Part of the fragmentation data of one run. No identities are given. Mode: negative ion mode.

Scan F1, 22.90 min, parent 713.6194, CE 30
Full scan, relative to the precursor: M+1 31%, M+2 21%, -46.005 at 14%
50.9170,67%
55.0080,70%
114.1322,75%
175.1570,74%
222.1165,69%
302.8348,91%
356.2959,100%
379.3383,85%

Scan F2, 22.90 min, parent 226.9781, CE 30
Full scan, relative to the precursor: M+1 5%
68.9946,16%
112.9845,100%

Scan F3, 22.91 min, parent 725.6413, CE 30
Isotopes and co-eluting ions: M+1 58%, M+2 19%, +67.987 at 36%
69.0865,8%
171.0886,9%
210.8556,100%
210.8660,15%
246.1522,8%
302.8242,24%
325.2632,8%

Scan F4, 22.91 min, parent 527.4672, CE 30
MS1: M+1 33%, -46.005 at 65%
82.0022,18%
92.0745,17%
92.8687,17%
93.0167,30%
97.0242,16%
247.9362,21%
260.9108,17%
266.8327,19%
304.9850,17%
339.2327,19%
467.3824,17%
527.4668,100%

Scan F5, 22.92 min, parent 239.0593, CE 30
52.9297,7%
71.9095,8%
134.1461,9%
150.8663,8%
164.8942,17%
169.9871,8%
195.1380,28%
206.9421,21%
214.1995,10%
215.9941,8%
223.0281,100%

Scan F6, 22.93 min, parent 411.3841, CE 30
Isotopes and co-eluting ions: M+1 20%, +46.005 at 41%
108.0443,74%
123.0493,94%
188.0001,69%
210.7620,83%
260.7137,69%
296.9240,84%
299.7499,68%
313.8282,72%
316.0858,91%
339.8504,88%
411.3826,100%

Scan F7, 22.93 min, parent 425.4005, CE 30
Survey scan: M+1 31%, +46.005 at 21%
52.0784,54%
59.0128,71%
125.0153,53%
163.8741,56%
229.8548,55%
278.9023,70%
295.6898,71%
302.8250,63%
425.4007,100%

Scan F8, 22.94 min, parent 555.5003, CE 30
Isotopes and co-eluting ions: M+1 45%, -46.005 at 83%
73.0331,26%
88.9206,29%
93.0166,42%
128.9367,28%
147.1850,29%
158.0510,29%
174.9833,29%
181.0659,28%
201.9342,33%
302.8240,36%
351.3368,29%
497.8482,31%
555.4958,100%

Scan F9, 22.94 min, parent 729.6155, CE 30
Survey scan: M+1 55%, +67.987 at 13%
50.9121,34%
91.9271,33%
216.1734,33%
280.8189,34%
302.8297,100%
335.7336,36%
448.2780,37%

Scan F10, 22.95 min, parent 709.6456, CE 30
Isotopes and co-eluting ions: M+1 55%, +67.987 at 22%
62.0573,35%
81.0604,26%
302.8360,100%
377.7890,28%
634.9240,27%
692.6087,30%

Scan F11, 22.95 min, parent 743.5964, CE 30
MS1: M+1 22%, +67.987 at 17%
60.0314,75%
85.0800,57%
180.8412,51%
258.7536,64%
283.3082,59%
302.8304,100%
353.1185,64%
371.0642,57%
601.4863,69%
602.7591,62%
684.7577,65%
720.6118,65%

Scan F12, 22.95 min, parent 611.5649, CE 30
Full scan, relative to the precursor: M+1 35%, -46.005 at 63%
62.0325,48%
80.8727,34%
124.1421,40%
243.9966,34%
252.3062,38%
302.8197,59%
302.8398,63%
340.8966,39%
370.8307,36%
479.1071,35%
611.5607,100%

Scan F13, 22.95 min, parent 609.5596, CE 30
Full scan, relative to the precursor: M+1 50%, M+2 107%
50.0526,61%
100.1223,64%
302.8306,100%
306.0293,65%
454.1776,65%

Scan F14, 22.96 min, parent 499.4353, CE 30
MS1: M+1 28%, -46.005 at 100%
67.9865,31%
93.0165,39%
196.1574,25%
210.9766,46%
210.9847,22%
211.0007,42%
243.9619,29%
302.8358,31%
435.9084,30%
499.4343,100%

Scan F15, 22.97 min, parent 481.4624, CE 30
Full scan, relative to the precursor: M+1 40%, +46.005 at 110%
59.0057,32%
59.0127,61%
59.9410,35%
79.9023,35%
86.9720,33%
120.8994,36%
121.9620,36%
168.8756,34%
171.2206,37%
211.0754,35%
211.0928,100%
211.1173,38%
258.9205,43%
437.4930,43%
454.9327,38%

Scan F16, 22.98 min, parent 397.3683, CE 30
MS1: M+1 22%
59.0127,100%
124.1377,45%
167.9090,51%
397.3673,63%

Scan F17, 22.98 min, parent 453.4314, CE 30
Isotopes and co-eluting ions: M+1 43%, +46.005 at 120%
59.0127,90%
135.8937,59%
162.0961,65%
184.0774,61%
206.9252,74%
302.8306,100%
324.2328,68%
450.3810,69%
453.4302,80%

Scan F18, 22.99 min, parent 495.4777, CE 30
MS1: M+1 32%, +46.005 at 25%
59.0127,53%
121.9041,38%
127.8969,30%
210.9929,32%
211.0099,100%
264.9906,36%
285.1314,33%
489.5450,39%
495.4783,43%

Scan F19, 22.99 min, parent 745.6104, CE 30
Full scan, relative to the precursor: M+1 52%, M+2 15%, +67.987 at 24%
66.9300,52%
76.9333,54%
302.8314,100%
421.2678,68%
435.1197,68%

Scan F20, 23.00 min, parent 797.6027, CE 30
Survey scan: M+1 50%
61.9982,26%
68.9946,39%
102.0178,21%
112.9844,100%
128.8699,20%
200.9374,23%
300.1598,30%
302.8273,57%
329.6753,25%
377.6562,25%
397.4662,26%
401.9803,24%
433.3737,23%

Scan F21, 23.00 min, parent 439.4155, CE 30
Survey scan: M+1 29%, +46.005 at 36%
152.1619,28%
161.1778,28%
181.1656,32%
263.0062,32%
302.8273,44%
363.8536,33%
369.4008,34%
439.4164,100%

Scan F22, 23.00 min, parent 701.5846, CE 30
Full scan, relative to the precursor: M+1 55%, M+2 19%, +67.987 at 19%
263.7663,23%
302.8282,100%
457.8948,25%
530.2343,27%

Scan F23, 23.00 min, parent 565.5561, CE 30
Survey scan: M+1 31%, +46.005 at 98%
59.9074,74%
84.9170,80%
118.8898,73%
128.1111,90%
134.1688,80%
145.1782,100%
174.0663,82%
277.9413,95%
302.8267,92%
346.1270,86%
432.9178,86%
441.0730,86%

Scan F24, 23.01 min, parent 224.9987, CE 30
52.0652,25%
111.0052,100%
130.9915,28%
148.8998,35%
163.8868,45%
164.8949,51%
181.0078,51%
196.8584,23%
224.9984,98%

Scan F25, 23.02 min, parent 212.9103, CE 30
107.1379,4%
118.9231,62%
125.8272,4%
168.9885,100%
180.1097,4%
212.9104,45%

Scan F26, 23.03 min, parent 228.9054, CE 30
61.9495,6%
68.9947,10%
81.1142,5%
112.9845,100%
117.8519,6%
182.9878,30%
196.9152,23%
228.9057,19%

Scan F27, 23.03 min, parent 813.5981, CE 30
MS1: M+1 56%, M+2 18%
112.9846,100%
138.0432,15%
198.7660,16%
259.1506,16%
299.8951,19%
302.8279,60%
445.7597,16%
562.3484,19%

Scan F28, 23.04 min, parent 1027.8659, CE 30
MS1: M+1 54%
138.0520,33%
142.8853,30%
302.8284,100%
314.3600,31%
364.0892,33%
369.8998,33%
390.1953,34%
399.7826,35%
419.3636,35%
641.5778,40%

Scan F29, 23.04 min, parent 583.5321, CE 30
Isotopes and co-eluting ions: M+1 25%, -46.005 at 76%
62.0566,48%
285.7047,26%
302.8327,100%
330.8476,27%
480.2921,36%
489.3893,29%
583.5310,65%

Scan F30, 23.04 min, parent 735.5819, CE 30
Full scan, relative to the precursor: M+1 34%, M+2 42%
51.9852,85%
186.1823,99%
263.8102,87%
269.8987,89%
401.1633,93%
409.3010,100%
529.6063,95%

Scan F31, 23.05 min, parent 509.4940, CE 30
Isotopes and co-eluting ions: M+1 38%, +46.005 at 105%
56.9763,51%
116.0870,51%
210.9210,60%
210.9439,100%
210.9507,88%
302.8264,99%
408.2002,63%
509.4945,79%

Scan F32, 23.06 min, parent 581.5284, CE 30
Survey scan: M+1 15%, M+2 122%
112.0941,54%
302.8332,100%
369.3018,62%
380.1851,60%

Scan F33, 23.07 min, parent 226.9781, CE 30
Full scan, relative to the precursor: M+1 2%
68.9946,19%
112.9845,100%
142.9916,2%

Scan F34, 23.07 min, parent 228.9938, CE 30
60.9637,6%
68.9946,14%
84.8670,5%
93.0128,6%
112.9844,100%
182.9880,35%
196.9157,28%
205.9909,6%

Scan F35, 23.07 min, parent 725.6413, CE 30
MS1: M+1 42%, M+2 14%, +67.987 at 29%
62.0426,26%
62.0517,41%
82.0967,27%
91.8921,24%
302.8307,100%
392.9221,26%
513.9890,24%
564.2455,22%
670.6882,25%
700.8411,46%

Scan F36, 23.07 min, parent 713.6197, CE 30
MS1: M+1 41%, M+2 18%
53.8746,37%
59.2341,37%
62.3191,35%
90.8378,35%
91.3325,37%
96.4525,34%
112.2158,36%
214.6500,92%
214.6616,100%
660.5175,38%
681.9951,41%

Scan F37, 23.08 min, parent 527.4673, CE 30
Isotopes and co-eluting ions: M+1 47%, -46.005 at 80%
62.0173,21%
93.0166,31%
103.0740,17%
132.1694,19%
134.1044,15%
210.8060,100%
210.8188,83%
210.8264,20%
226.1461,17%
276.9188,15%
296.0569,19%
302.8242,46%
302.8948,18%
435.8921,19%
444.7757,17%
527.4672,69%

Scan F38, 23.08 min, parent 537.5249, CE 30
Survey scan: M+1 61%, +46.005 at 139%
54.9133,79%
60.0014,76%
65.0220,72%
81.8906,83%
186.9889,88%
210.7993,100%
278.1820,76%

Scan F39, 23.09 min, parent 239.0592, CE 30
78.0410,12%
80.0601,11%
94.0695,12%
102.9556,13%
154.8831,12%
164.8947,23%
195.1383,29%
206.9418,24%
223.0277,100%

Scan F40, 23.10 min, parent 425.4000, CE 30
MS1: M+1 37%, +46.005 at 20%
65.9147,89%
78.0011,86%
96.1215,88%
102.9371,78%
119.8702,83%
154.0351,90%
201.8427,82%
203.0172,93%
301.7906,76%
425.3979,100%

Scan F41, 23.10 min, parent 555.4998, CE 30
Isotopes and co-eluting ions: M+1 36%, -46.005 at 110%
93.0165,34%
210.7548,26%
302.8223,52%
302.8402,27%
359.0912,24%
397.2579,29%
463.4540,32%
475.1129,27%
555.4974,100%

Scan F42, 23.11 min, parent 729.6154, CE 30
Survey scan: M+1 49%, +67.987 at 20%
67.2231,41%
68.2938,41%
74.4617,38%
75.6601,36%
76.8320,41%
77.5306,39%
80.8048,38%
102.5560,42%
127.7215,44%
214.6469,69%
214.6578,100%
302.8358,80%
589.1597,44%
701.6194,45%

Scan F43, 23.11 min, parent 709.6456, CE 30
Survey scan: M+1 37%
69.9645,70%
93.0430,74%
112.1142,91%
302.8253,100%
396.9067,83%
475.6924,77%
554.8395,94%
577.8577,84%

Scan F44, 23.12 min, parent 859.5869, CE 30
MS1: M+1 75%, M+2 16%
78.9966,49%
100.9322,50%
115.9195,53%
302.8211,100%
302.8411,68%
325.6823,41%
335.8669,38%
379.0888,52%
390.9504,40%
484.3860,41%
701.7847,80%

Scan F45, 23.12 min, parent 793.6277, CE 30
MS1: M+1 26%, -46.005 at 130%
112.9843,95%
132.1662,68%
219.7949,62%
285.3021,66%
302.8299,100%
530.6303,63%
587.3632,69%
694.7674,70%
787.1478,61%

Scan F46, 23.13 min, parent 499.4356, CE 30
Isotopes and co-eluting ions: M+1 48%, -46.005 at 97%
71.0655,20%
93.0166,32%
153.8724,21%
210.9643,20%
210.9873,47%
213.0928,19%
296.9935,20%
302.8249,37%
319.1196,20%
407.3889,29%
499.4356,100%

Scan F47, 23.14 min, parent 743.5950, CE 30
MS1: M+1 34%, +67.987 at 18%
120.9792,77%
126.0374,83%
194.8419,98%
224.2624,80%
302.8339,100%
310.6728,74%
338.9568,87%
724.7520,85%

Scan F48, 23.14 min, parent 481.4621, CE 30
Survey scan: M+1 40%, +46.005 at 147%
158.8900,33%
178.0727,44%
211.0946,100%
213.2491,40%
215.1850,35%
409.3135,46%
442.3033,37%
481.4627,62%

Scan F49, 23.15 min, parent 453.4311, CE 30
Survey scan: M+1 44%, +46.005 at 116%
56.9995,67%
59.0128,84%
112.9848,54%
121.1649,51%
150.1083,48%
199.8180,60%
211.0493,60%
211.2409,65%
211.2652,100%
212.8045,57%
224.9089,56%
295.8683,60%
302.8256,84%
453.4287,95%

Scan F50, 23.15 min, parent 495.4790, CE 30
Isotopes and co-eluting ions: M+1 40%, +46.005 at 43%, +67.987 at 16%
54.9487,61%
65.9996,81%
162.9243,68%
297.0808,65%
302.8325,100%
377.4148,60%
408.6659,67%
495.4753,70%

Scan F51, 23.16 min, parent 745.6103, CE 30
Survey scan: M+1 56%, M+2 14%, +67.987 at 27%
201.2301,100%
231.7694,84%
275.7647,82%
491.3107,85%
551.5264,98%
699.5983,90%

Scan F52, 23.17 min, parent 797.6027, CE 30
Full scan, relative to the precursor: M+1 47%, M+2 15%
61.9943,19%
98.9871,17%
112.9844,100%
131.9451,19%
302.8296,36%
495.9389,21%
524.8088,23%

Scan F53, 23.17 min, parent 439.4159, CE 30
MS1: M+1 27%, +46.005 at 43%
59.0128,53%
61.9662,35%
64.8866,36%
160.2022,35%
162.9489,34%
302.8256,82%
439.4147,100%

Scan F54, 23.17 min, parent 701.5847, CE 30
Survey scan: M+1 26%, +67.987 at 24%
62.0142,80%
91.8606,84%
196.0017,77%
204.0541,85%
224.1864,84%
302.8357,84%
363.0618,76%
512.8043,85%
524.5964,84%
651.5304,100%

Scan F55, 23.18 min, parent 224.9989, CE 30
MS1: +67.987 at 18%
94.9122,28%
97.9470,29%
111.0052,100%
163.8869,32%
164.8947,48%
181.0074,40%
192.8902,38%
224.9994,89%

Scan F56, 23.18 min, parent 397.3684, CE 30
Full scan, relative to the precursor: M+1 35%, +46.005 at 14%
54.0246,59%
302.7221,68%
302.8362,100%
316.3403,76%
377.6750,87%

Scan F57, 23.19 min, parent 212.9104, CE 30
82.0599,4%
112.9844,6%
118.9231,63%
126.9071,4%
168.9886,100%
212.9103,39%

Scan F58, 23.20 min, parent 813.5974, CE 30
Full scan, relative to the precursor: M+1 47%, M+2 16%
63.0428,14%
68.9945,18%
112.9844,100%
151.1848,15%
164.0635,13%
171.9249,14%
258.1766,14%
263.1562,17%
276.7708,17%
302.8274,20%
384.9041,15%
468.3870,17%
640.1055,17%

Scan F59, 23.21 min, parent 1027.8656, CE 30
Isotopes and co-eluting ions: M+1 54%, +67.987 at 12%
93.0872,34%
137.0719,30%
213.0394,35%
213.0484,100%
213.0612,60%
273.2791,29%
281.1225,30%
302.8308,62%
371.3806,32%
602.2236,34%
609.4271,35%
663.4445,36%
787.4230,38%
953.1143,43%

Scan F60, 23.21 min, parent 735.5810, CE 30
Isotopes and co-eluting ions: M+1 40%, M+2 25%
62.0263,54%
97.8613,46%
187.2354,46%
247.9268,51%
302.8194,83%
302.8379,100%
307.8609,46%
340.0760,46%
391.7816,54%
418.7376,49%
453.3484,48%
513.9882,52%
558.7641,53%

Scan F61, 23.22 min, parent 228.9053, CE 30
68.9946,17%
75.8910,5%
112.9844,100%
179.1127,8%
182.9880,39%
188.8106,7%
196.9153,31%
228.9053,21%

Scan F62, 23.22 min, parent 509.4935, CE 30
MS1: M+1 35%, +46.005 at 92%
50.9869,49%
59.0128,55%
210.9203,100%
210.9449,85%
302.8296,71%

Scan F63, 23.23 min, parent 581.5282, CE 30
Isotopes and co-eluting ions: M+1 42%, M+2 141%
59.0654,67%
82.0350,70%
85.9288,63%
90.1129,63%
91.0138,60%
302.8339,100%
312.7374,73%
490.4101,80%

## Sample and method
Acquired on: Thermo Q Exactive HF-X Orbitrap
Run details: run type: pooled QC; method: data-dependent MS2, negative mode; chromatography: Reversed phase; Thermo Accucore C30 (150 x 2.1mm,2.6um); material: Hep3B Cells
Study: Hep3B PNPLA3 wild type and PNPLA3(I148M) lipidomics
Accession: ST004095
